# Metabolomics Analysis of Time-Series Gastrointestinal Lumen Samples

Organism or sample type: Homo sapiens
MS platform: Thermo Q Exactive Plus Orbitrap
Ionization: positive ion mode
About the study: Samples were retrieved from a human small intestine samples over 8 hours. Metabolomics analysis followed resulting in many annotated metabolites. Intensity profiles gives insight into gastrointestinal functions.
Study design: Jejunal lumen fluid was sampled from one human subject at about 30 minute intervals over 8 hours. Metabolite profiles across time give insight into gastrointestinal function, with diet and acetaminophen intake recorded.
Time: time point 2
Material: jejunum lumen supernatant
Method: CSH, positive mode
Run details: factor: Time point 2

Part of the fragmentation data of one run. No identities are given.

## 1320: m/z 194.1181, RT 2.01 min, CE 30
<m_z>98.0602 135.0444 194.1201</m_z>
<abundance>49 377 999</abundance>

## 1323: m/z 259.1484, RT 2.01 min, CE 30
<m_z>88.8153 107.6665 132.9772 200.9752 201.5166</m_z>
<abundance>496 529 617 623 999</abundance>

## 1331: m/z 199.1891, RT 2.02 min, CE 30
<m_z>74.0966 199.1893</m_z>
<abundance>8 999</abundance>

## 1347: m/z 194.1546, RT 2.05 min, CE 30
<m_z>98.0603 135.0444 194.1545</m_z>
<abundance>12 53 999</abundance>

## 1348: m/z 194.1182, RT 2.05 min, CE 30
<m_z>135.0444 194.1203</m_z>
<abundance>333 999</abundance>

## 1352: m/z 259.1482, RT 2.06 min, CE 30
<m_z>133.6308 156.1629 184.0867 199.4553 199.4731</m_z>
<abundance>640 619 625 999 713</abundance>

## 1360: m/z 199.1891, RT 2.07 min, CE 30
<m_z>74.0966 199.1893</m_z>
<abundance>11 999</abundance>

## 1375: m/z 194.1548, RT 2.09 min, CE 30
<m_z>98.0602 135.0444 194.1545</m_z>
<abundance>9 55 999</abundance>

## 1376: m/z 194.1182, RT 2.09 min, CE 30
<m_z>98.0602 135.0443 194.1201</m_z>
<abundance>68 353 999</abundance>

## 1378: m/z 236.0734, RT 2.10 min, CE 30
<m_z>104.0710 141.0009 219.0482 236.0735</m_z>
<abundance>467 232 999 138</abundance>

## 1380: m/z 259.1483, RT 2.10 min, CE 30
<m_z>111.9719 200.8113</m_z>
<abundance>497 999</abundance>

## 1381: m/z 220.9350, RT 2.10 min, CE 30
<m_z>90.9769 100.4346 117.3142 139.5254 142.9973 150.4629 202.5099</m_z>
<abundance>999 23 23 20 26 23 27</abundance>

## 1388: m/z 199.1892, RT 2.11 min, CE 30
<m_z>74.0966 199.1893</m_z>
<abundance>11 999</abundance>

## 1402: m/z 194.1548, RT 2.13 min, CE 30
<m_z>98.0602 135.0445 194.1545</m_z>
<abundance>8 60 999</abundance>

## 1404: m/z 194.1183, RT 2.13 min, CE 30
<m_z>98.0603 135.0445 194.1200</m_z>
<abundance>78 362 999</abundance>

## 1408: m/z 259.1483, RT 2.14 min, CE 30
<m_z>106.0483 143.8351 200.9759</m_z>
<abundance>800 722 999</abundance>

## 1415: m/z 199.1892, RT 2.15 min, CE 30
<m_z>74.0966 83.0857 199.1893</m_z>
<abundance>9 8 999</abundance>

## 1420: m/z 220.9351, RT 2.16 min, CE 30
<m_z>90.9769 150.6653 203.5658</m_z>
<abundance>999 21 25</abundance>

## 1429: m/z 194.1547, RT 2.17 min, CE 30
<m_z>98.0603 135.0444 194.1545</m_z>
<abundance>12 62 999</abundance>

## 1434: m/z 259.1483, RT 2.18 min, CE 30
<m_z>163.9127 185.0647 194.0403</m_z>
<abundance>999 991 978</abundance>

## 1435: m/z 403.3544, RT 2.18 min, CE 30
<m_z>96.8939 201.5114 225.3013</m_z>
<abundance>706 999 752</abundance>

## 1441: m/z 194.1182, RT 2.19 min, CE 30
<m_z>98.0602 135.0444 194.1202</m_z>
<abundance>66 333 999</abundance>

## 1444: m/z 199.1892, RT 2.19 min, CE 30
<m_z>74.0967 83.0858 199.1893</m_z>
<abundance>8 6 999</abundance>

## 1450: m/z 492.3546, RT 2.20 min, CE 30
<m_z>102.1278 142.9719 153.0650 254.0802 265.7270 303.3386 458.8802</m_z>
<abundance>999 868 773 741 985 964 888</abundance>

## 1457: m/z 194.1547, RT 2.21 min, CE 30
<m_z>98.0603 135.0443 194.1545</m_z>
<abundance>10 60 999</abundance>

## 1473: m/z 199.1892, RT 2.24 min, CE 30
<m_z>74.0966 100.0761 199.1894</m_z>
<abundance>11 6 999</abundance>

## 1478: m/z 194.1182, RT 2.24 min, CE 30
<m_z>98.0604 135.0445 194.1201</m_z>
<abundance>70 363 999</abundance>

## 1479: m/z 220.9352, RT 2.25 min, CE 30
<m_z>90.9769 95.0497 142.9970</m_z>
<abundance>999 28 36</abundance>

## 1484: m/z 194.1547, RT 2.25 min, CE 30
<m_z>98.0602 135.0444 194.1546</m_z>
<abundance>9 59 999</abundance>

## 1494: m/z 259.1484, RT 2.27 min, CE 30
<m_z>80.9478 169.9042 200.9741</m_z>
<abundance>999 841 996</abundance>
